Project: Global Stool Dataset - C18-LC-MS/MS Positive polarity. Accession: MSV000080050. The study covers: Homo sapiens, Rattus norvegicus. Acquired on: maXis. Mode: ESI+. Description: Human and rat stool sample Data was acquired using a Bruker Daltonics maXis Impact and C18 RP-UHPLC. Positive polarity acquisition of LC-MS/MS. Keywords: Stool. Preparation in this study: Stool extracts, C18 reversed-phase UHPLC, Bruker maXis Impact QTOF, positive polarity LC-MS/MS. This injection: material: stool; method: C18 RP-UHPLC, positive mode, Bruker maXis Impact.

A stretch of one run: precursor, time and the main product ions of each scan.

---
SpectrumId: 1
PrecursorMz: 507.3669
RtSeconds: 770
MZ: [109.1009,132.0839,134.1001,184.1098,202.0886,273.1241,285.1279,314.2886,315.2972,369.2961,383.3821,388.3029,404.3448,428.2944,457.3516,461.3611,462.3482,507.3659]
I: [15,20,16,22,14,16,52,96,34,14,14,15,20,20,15,35,15,100]

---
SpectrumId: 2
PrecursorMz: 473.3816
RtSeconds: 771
MZ: [94.0668,108.0825,134.0988,136.1143,148.1147,190.1595,205.1381,251.1456,314.2898,315.2939,328.3050,329.3087,356.3364,357.3385,427.3749,428.3780,429.3812,473.3815]
I: [8,42,19,14,20,6,6,21,70,22,100,23,70,16,59,13,7,88]

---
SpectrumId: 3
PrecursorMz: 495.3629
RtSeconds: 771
MZ: [105.0745,108.0837,151.1825,166.0898,168.0501,170.1242,188.0762,212.2397,216.1274,287.9648,382.2778,396.2913,397.2965,418.3170,424.3207,444.8269,464.3195,495.3622]
I: [7,10,7,11,7,10,7,7,8,8,14,31,11,11,8,7,8,100]

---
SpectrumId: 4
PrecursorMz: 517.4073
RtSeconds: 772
MZ: [94.0675,95.0871,137.0831,150.1306,156.0791,314.2887,328.3075,370.3536,371.3550,372.3382,373.3452,428.3654,471.3964,486.3004,487.3101,514.4061,515.3842,517.4066]
I: [12,7,7,24,8,18,14,100,46,8,14,8,8,10,10,9,20,29]

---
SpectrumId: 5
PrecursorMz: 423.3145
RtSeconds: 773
MZ: [95.0863,107.0868,126.0545,135.1230,143.0912,171.1302,175.9957,189.1269,205.0750,228.1099,229.1109,271.0674,290.2862,326.4036,363.2903,377.3256,417.4854,423.3146]
I: [9,7,7,8,7,11,7,11,7,10,7,7,7,7,14,9,7,100]

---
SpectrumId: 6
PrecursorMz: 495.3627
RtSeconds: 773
MZ: [95.0955,165.0970,171.1172,189.1241,257.0820,285.1646,288.2105,308.2443,314.3043,382.2789,383.2966,396.2929,398.3013,418.3205,466.4510,492.3238,493.3391,495.3624]
I: [10,11,11,11,9,13,12,10,10,13,14,19,10,14,11,12,13,100]

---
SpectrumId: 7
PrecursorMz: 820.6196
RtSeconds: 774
MZ: [121.1018,130.0674,396.3428,420.2899,423.3143,424.3162,425.3186,435.3843,437.3529,660.5375,673.5967,720.6024,774.6257,775.6274,776.6368,817.7049,818.6140,820.6199]
I: [2,2,14,2,100,14,2,2,3,2,3,2,27,14,2,2,12,60]

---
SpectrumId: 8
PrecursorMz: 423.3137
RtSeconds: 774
MZ: [123.1234,128.1091,137.0569,170.0978,173.0124,189.1744,200.1065,201.0495,211.1536,211.1825,215.8412,228.1037,249.2005,334.2205,349.2114,363.2926,364.2845,423.3128]
I: [6,6,6,11,7,5,7,6,7,6,6,6,6,6,6,23,8,100]

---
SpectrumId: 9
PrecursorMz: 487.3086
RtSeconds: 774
MZ: [130.0675,144.0851,146.0620,159.1173,162.0952,188.0719,189.0776,208.0995,302.2850,303.2872,316.3024,360.2912,361.2977,427.2845,428.2893,443.3500,452.3196,487.3082]
I: [65,38,63,16,31,100,19,41,49,22,24,17,23,54,13,22,26,66]

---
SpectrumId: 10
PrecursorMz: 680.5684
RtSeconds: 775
MZ: [139.0796,405.2989,467.4108,600.5195,602.5364,603.5379,618.5355,619.5345,620.5430,621.5426,622.5534,660.5439,661.5443,662.5519,677.5721,678.4694,678.5534,680.5679]
I: [5,5,4,8,9,5,17,6,16,8,6,25,9,8,14,4,85,100]

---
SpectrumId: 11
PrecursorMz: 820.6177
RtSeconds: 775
MZ: [299.2573,363.2908,396.3409,397.3434,405.2925,419.2858,423.3123,424.3171,435.3370,672.5832,774.6233,775.6264,776.6295,777.6290,818.6121,820.6155]
I: [1,2,3,1,1,1,100,14,1,2,10,7,2,1,6,19]

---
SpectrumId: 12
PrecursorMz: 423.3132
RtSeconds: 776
MZ: [122.0689,123.1198,125.0213,133.1054,163.1548,184.1243,202.9674,210.0512,228.1035,247.2115,261.1702,268.3080,356.1277,361.3306,363.2896,364.2975,421.3493,423.3130]
I: [2,2,5,2,3,2,2,2,4,2,2,2,2,2,12,2,3,100]

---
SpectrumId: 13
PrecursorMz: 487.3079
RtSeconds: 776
MZ: [109.1027,130.0663,131.0872,144.0812,146.0622,160.1233,162.0930,188.0720,208.1010,209.1016,285.2619,302.2889,360.2907,427.2845,428.2917,443.3479,452.3151,487.3067]
I: [15,55,22,25,66,17,38,80,28,24,16,67,22,44,22,22,22,100]

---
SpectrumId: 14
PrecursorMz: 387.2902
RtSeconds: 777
MZ: [120.0871,135.1180,146.0924,151.0518,166.0852,166.1653,177.0219,185.0178,211.0372,223.0811,265.1196,283.2227,285.2300,294.2058,339.0991,384.3383,385.2943,387.2901]
I: [9,14,7,7,11,8,7,8,8,7,7,7,8,8,8,8,9,100]

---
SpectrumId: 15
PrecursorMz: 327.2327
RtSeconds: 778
MZ: [108.0457,124.0879,131.0887,138.1266,155.0725,168.2164,173.1332,181.0459,201.1249,217.8923,221.0048,238.8769,239.0905,256.2016,268.0828,285.2952,325.2104,327.2328]
I: [12,11,11,10,10,10,11,10,11,10,11,18,10,11,11,14,20,100]

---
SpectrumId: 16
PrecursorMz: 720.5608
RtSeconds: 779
MZ: [280.2645,319.2215,321.2405,335.2733,388.4776,399.2458,423.3106,440.3413,558.5209,602.5444,659.5573,660.5461,678.5490,679.5584,704.5540,718.4934,718.6106,720.5611]
I: [2,2,2,2,2,2,7,4,3,2,3,2,5,3,3,3,3,100]

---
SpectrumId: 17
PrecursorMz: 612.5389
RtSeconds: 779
MZ: [52.9026,138.1381,166.0875,180.9627,238.2517,251.1421,294.1337,305.2791,315.1759,327.2311,337.2422,343.3062,552.5178,553.5251,592.4247,609.5021,610.5102,612.5369]
I: [4,5,4,4,5,4,4,4,5,5,5,4,13,8,4,4,6,100]

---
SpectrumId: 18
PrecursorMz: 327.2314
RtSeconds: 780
MZ: [121.1041,123.1161,135.1176,151.1517,154.1331,159.1182,165.1144,165.1698,179.1436,187.1134,218.0827,233.8966,238.8872,284.1395,286.2106,325.1740,325.2156,327.2326]
I: [13,10,16,13,13,12,12,14,10,12,10,14,11,16,11,11,17,100]

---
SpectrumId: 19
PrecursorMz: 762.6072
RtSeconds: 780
MZ: [101.0613,320.2569,362.3022,423.3084,463.3431,481.3246,597.4229,599.5319,600.5276,602.5191,662.5560,663.5607,728.4851,759.5363,759.6441,760.5419,760.5958,762.6089]
I: [5,4,4,6,4,3,3,5,3,4,10,4,6,5,5,5,5,100]

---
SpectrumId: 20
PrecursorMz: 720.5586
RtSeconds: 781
MZ: [121.1016,236.2455,238.2487,280.2677,423.3103,449.3271,558.5270,661.5679,678.5488,679.5613,705.5630,708.7771,718.4302,718.5244,718.5712,718.5817,718.5919,720.5590]
I: [2,1,1,1,4,1,3,1,3,2,1,1,2,2,2,3,2,100]

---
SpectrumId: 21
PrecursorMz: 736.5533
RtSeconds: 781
MZ: [212.2372,306.2761,362.3214,409.3379,462.3580,500.3369,577.4725,634.5228,676.5356,678.5390,689.5723,716.5663,718.5427,719.5422,720.5752,733.5505,734.5756,736.5533]
I: [1,2,1,1,1,1,1,1,2,2,2,1,3,1,2,3,8,100]

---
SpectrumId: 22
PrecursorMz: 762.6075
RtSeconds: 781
MZ: [101.0597,130.0797,180.0970,236.2375,350.2160,377.2755,408.2485,464.2957,468.3566,556.4823,599.5258,603.5381,662.5562,663.5530,759.5374,759.5945,760.5332,762.6041]
I: [4,4,5,6,5,5,5,5,5,5,6,5,16,6,7,5,5,100]

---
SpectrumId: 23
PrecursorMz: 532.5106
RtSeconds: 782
MZ: [95.0841,100.0758,107.0834,109.1012,123.0827,212.2386,226.2545,236.2372,254.2496,255.2492,303.2686,320.2955,389.3169,476.3440,487.3891,529.3881,530.3997,532.5090]
I: [8,8,8,9,6,10,6,9,70,19,6,9,8,6,6,8,7,100]

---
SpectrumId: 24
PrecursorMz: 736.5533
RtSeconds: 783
MZ: [135.1056,161.1307,188.1105,212.2396,338.2777,345.1800,393.2390,414.3122,468.3527,574.5184,634.5197,638.5552,676.5282,718.5385,733.4928,733.5549,734.5782,736.5519]
I: [1,2,1,2,1,1,1,1,2,2,2,2,2,4,2,6,6,100]

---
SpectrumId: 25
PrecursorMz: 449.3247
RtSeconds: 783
MZ: [109.1055,128.1086,137.0968,152.0827,159.1176,164.0867,165.0919,166.0941,171.1097,174.1150,205.1283,243.1299,389.2985,400.2878,428.3646,429.3680,447.2840,449.3236]
I: [11,15,14,15,13,29,81,18,17,12,14,18,15,16,24,29,12,100]

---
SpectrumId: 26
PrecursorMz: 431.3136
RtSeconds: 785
MZ: [109.0993,128.1078,134.0956,136.1116,137.0953,148.1128,165.0911,166.0942,195.1482,205.1216,207.1492,208.1510,302.2832,370.3464,371.3467,387.3745,429.3843,431.3132]
I: [2,3,3,6,9,9,83,12,4,4,12,4,3,16,6,5,40,100]

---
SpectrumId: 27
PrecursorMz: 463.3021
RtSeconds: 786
MZ: [95.0843,109.1009,120.0772,123.1203,137.0853,152.0732,165.0909,166.0894,168.0961,261.2587,344.2897,373.3032,377.2115,403.2820,404.2875,407.3188,461.3709,463.2996]
I: [14,14,10,15,9,9,24,13,13,11,13,11,11,51,19,10,10,100]

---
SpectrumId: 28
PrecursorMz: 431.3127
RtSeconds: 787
MZ: [122.0977,128.1073,136.1116,137.0965,148.1118,153.1395,165.0902,166.0930,195.1493,205.1215,207.1480,208.1511,370.3441,371.3484,387.3732,388.3778,429.3818,431.3117]
I: [4,3,5,4,11,3,31,6,3,3,11,3,15,5,4,3,31,100]

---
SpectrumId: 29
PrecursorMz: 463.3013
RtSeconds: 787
MZ: [94.0635,95.0861,108.0795,144.0771,165.0902,166.1198,203.0213,203.1176,209.0700,213.1247,235.1210,316.3017,323.7136,359.2021,403.2780,415.3623,461.3631,463.3027]
I: [11,9,9,13,32,12,11,10,9,8,8,9,9,10,44,11,17,100]

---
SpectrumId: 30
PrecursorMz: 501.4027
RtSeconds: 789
MZ: [120.0787,122.1003,134.0961,136.1117,137.1127,148.1118,176.1432,190.1577,258.2214,279.1678,314.2821,315.2847,356.3297,357.3323,358.3340,455.3966,456.3982,501.4025]
I: [2,2,15,31,4,2,4,4,3,3,4,2,100,35,3,10,3,35]

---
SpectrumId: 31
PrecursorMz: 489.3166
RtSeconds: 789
MZ: [94.0647,121.0990,135.1164,136.1111,148.1116,150.1267,162.0895,205.1778,265.1700,314.2813,328.2983,370.3450,371.3474,372.3487,429.2946,430.2979,487.3858,489.3159]
I: [6,5,4,7,6,12,5,4,4,9,11,34,15,4,37,8,14,100]

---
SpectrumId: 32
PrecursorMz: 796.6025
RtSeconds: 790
MZ: [160.0947,398.3061,409.3257,416.3126,417.3193,458.3250,459.3284,476.3385,518.3444,519.3499,736.5806,737.5826,738.5907,750.6137,793.5618,794.5867,794.6249,796.6033]
I: [3,3,9,9,4,23,10,5,23,10,9,3,3,5,3,11,12,100]

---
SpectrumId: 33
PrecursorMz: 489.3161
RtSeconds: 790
MZ: [95.0852,107.0863,109.1002,121.0991,135.1141,147.1144,150.1265,161.1315,163.1476,314.2837,328.2969,330.3111,370.3430,371.3468,429.2938,430.2977,487.3857,489.3150]
I: [3,4,3,5,3,5,4,3,3,3,3,4,19,5,31,10,6,100]

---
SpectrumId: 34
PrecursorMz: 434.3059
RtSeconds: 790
MZ: [106.0643,120.0805,133.0312,138.0542,152.0697,164.0695,166.0679,178.0850,196.0430,212.0729,213.0753,302.2821,340.2979,360.2858,386.3032,387.3059,388.2976,434.3062]
I: [8,23,55,35,19,35,8,6,10,41,8,8,28,10,17,6,6,100]

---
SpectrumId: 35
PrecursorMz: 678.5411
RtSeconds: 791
MZ: [302.2813,344.2930,580.5385,600.5112,601.5142,602.5211,616.5110,618.5214,619.5259,620.5372,622.5521,660.5291,661.5534,662.5526,663.5493,664.5607,676.5233,678.5410]
I: [2,2,2,4,2,4,2,8,4,2,7,4,4,5,2,3,10,100]

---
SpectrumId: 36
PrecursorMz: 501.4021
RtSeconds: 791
MZ: [122.0946,123.1170,130.0656,134.0960,136.1112,137.1146,176.1393,204.1732,279.1665,286.2515,314.2827,356.3290,357.3316,358.3343,455.3954,456.3980,499.3838,501.3999]
I: [3,2,2,11,19,5,3,2,2,2,5,100,32,5,8,3,5,23]

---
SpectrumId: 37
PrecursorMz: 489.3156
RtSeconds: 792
MZ: [105.0694,107.0851,121.1006,135.1168,144.0792,150.1294,162.0882,201.1611,208.0958,328.2954,330.3112,344.3279,370.3465,429.2943,430.2968,469.3637,487.3743,489.3161]
I: [6,6,7,8,9,6,5,4,9,7,9,5,13,41,19,4,5,100]

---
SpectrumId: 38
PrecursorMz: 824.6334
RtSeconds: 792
MZ: [344.2949,386.3024,426.3342,444.3435,445.3494,486.3536,487.3571,488.3606,504.3620,505.3653,546.3738,547.3796,548.3821,724.5805,764.6119,765.6140,822.6189,824.6333]
I: [1,1,1,6,2,13,6,1,4,1,17,5,2,1,2,1,3,100]

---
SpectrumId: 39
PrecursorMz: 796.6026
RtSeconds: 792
MZ: [147.1168,356.2896,398.3034,416.3127,417.3139,458.3222,459.3268,460.3316,474.3505,476.3320,518.3444,519.3454,676.5521,736.5812,737.5829,738.5878,794.6276,796.6027]
I: [1,3,2,14,4,23,7,2,2,6,19,7,2,6,3,2,3,100]

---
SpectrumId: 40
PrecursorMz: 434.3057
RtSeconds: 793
MZ: [106.0645,120.0805,123.1166,133.0306,138.0537,152.0692,164.0713,180.1001,200.0733,212.0727,213.0760,303.2863,340.2968,360.2810,386.3034,388.2991,432.3450,434.3069]
I: [12,34,9,68,33,11,50,11,10,41,9,10,24,17,26,14,13,100]

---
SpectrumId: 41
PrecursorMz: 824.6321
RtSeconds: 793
MZ: [344.2912,426.3318,444.3427,445.3496,486.3533,487.3560,488.3589,504.3615,505.3665,506.3689,546.3738,547.3754,548.3756,764.6099,765.6176,766.6191,822.6107,824.6321]
I: [1,2,8,2,16,6,1,5,2,1,19,6,2,2,1,1,2,100]

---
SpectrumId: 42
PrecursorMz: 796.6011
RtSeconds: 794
MZ: [356.2931,398.3028,416.3127,417.3139,458.3218,459.3246,476.3338,477.3329,518.3425,519.3461,520.3546,676.5630,736.5793,737.5803,793.5674,794.5488,794.6265,796.6006]
I: [2,2,12,5,24,6,7,2,20,7,2,2,7,5,2,2,3,100]

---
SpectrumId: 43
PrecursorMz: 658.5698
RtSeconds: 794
MZ: [102.0541,119.0849,135.1139,236.2358,303.2650,320.2902,338.3029,362.2987,363.3075,366.3086,380.3116,381.3161,382.3173,602.5227,638.5399,655.5443,656.5548,658.5675]
I: [41,3,4,4,10,4,5,7,3,3,100,38,4,8,6,6,20,15]

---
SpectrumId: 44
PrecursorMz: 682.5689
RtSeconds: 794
MZ: [236.2365,302.2812,344.2915,360.3219,362.3004,402.3325,404.3115,602.5239,603.5273,620.5358,622.5495,623.5534,662.5498,663.5524,664.5607,679.5648,680.5568,682.5684]
I: [13,5,7,5,12,5,6,8,5,5,20,7,7,6,7,29,100,91]

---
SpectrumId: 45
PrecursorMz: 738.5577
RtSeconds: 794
MZ: [114.0660,202.0809,313.1497,325.1467,660.5282,661.5356,676.5211,677.5249,678.5366,679.5394,680.5466,718.5305,720.5488,721.5558,734.5697,735.5622,736.5437,738.5591]
I: [3,6,21,10,5,5,34,19,17,8,3,4,7,5,3,7,32,100]

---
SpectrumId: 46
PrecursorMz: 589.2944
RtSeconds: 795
MZ: [273.1215,273.1563,288.1439,289.1469,299.1339,301.1519,302.1544,303.1562]
I: [2,2,10,2,1,100,19,2]

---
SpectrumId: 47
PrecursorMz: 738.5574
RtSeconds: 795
MZ: [202.0808,313.1487,325.1480,328.3190,658.5050,659.5151,660.5243,676.5216,677.5229,678.5364,679.5416,718.5294,719.5333,720.5450,721.5500,735.5637,736.5403,738.5582]
I: [11,24,6,3,3,3,7,16,8,15,12,5,6,10,6,9,41,100]

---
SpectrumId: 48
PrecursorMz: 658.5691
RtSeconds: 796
MZ: [102.0542,133.0859,262.2549,303.2625,320.2934,338.3030,339.3101,362.2989,380.3107,381.3136,382.3208,596.4977,597.5052,602.5214,640.5500,655.5395,656.5458,658.5616]
I: [27,5,6,13,8,10,7,14,100,29,5,7,5,12,7,21,27,16]

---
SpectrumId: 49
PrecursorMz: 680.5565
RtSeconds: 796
MZ: [236.2337,302.2799,342.3136,344.2901,362.3008,366.3118,384.3201,404.3094,602.5226,620.5358,622.5491,661.5501,662.5489,663.5436,664.5535,677.5480,678.5347,680.5528]
I: [11,4,4,8,4,5,5,3,4,8,7,9,10,5,4,7,14,100]

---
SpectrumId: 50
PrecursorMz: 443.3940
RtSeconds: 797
MZ: [136.1104,142.1204,148.1101,149.1142,153.1353,165.0884,209.1601,221.1621,222.1635,302.2799,303.2802,304.2950,356.3241,370.3424,371.3457,387.3683,388.3733,443.3942]
I: [8,6,18,3,7,5,5,12,4,6,3,4,3,48,16,17,4,100]

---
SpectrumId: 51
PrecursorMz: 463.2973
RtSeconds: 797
MZ: [93.0708,97.0980,105.0643,121.0975,123.1138,135.1163,165.0915,173.0115,204.1824,209.0912,231.2157,243.0855,245.0947,303.2582,403.2792,404.2974,460.3149,463.2968]
I: [17,17,10,15,12,22,19,11,10,11,11,11,11,13,21,20,11,100]

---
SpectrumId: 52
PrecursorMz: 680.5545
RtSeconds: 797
MZ: [236.2330,237.2377,320.2910,343.3193,344.2912,362.3032,366.3106,384.3209,386.3004,404.3096,604.5384,622.5499,661.5523,662.5417,664.5510,677.5369,678.5358,680.5529]
I: [10,7,3,3,5,4,5,5,4,3,3,6,4,9,5,6,15,100]

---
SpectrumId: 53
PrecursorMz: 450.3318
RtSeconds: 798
MZ: [103.0535,105.0680,107.0482,131.0475,170.0945,182.0943,183.0988,184.1099,200.1059,216.0991,228.0996,229.1026,242.1142,302.2802,352.2207,404.3268,405.3295,450.3311]
I: [5,3,4,5,11,16,2,18,2,8,67,10,4,2,2,17,6,100]

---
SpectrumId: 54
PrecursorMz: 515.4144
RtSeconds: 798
MZ: [120.0787,134.0946,136.1105,148.1094,150.1253,176.1406,190.1561,293.1832,302.2794,314.2802,356.3264,357.3297,358.3346,370.3416,371.3455,469.4086,470.4120,515.4132]
I: [3,8,24,4,8,3,3,4,5,4,100,24,5,47,15,11,3,37]

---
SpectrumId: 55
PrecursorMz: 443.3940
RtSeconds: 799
MZ: [136.1108,142.1201,148.1098,149.1149,153.1378,162.1261,165.0883,209.1635,221.1613,222.1634,302.2806,304.2977,370.3419,371.3450,372.3506,387.3686,388.3705,443.3941]
I: [7,5,15,5,3,3,4,8,22,6,7,4,52,14,2,25,7,100]

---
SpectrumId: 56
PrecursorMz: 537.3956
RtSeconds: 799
MZ: [133.0986,161.1323,171.0605,213.1633,227.1531,359.2659,424.3136,425.3163,431.3802,435.2614,438.3296,439.3365,440.3437,483.4139,491.3873,535.3127,535.3765,537.3940]
I: [2,2,2,2,2,3,27,9,2,3,19,3,4,2,2,4,6,100]

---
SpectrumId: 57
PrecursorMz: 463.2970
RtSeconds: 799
MZ: [108.0847,124.1170,128.1045,135.1150,138.0901,162.0925,179.1135,195.1750,235.2041,252.0988,261.1352,283.0561,291.2374,351.2411,403.2732,404.3390,418.2826,463.2965]
I: [31,34,37,31,34,38,32,31,32,33,31,31,31,31,51,39,32,100]

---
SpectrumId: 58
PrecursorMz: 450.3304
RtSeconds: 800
MZ: [91.0541,103.0532,105.0682,107.0475,131.0465,170.0947,174.1084,182.0940,183.0979,184.1091,216.0982,228.0986,229.1022,242.1146,268.1277,404.3239,405.3271,450.3299]
I: [3,6,3,5,9,11,3,19,3,21,9,83,11,5,3,24,8,100]

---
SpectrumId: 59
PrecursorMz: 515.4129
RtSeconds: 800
MZ: [134.0941,136.1096,148.1103,150.1259,176.1411,293.1814,300.2628,302.2798,314.2787,356.3259,357.3280,370.3415,371.3446,372.3449,469.4088,470.4132,513.3922,515.4117]
I: [11,22,5,9,4,4,5,8,12,100,20,83,27,7,13,4,6,60]

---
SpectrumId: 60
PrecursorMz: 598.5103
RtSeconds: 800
MZ: [95.0835,102.0537,121.1004,135.1145,236.2342,260.2352,276.2635,276.3094,277.2671,278.2451,320.2539,321.2542,370.3376,538.4864,539.4976,556.4993,565.3846,598.5089]
I: [5,10,6,5,14,6,31,3,8,10,17,6,6,3,4,9,4,100]
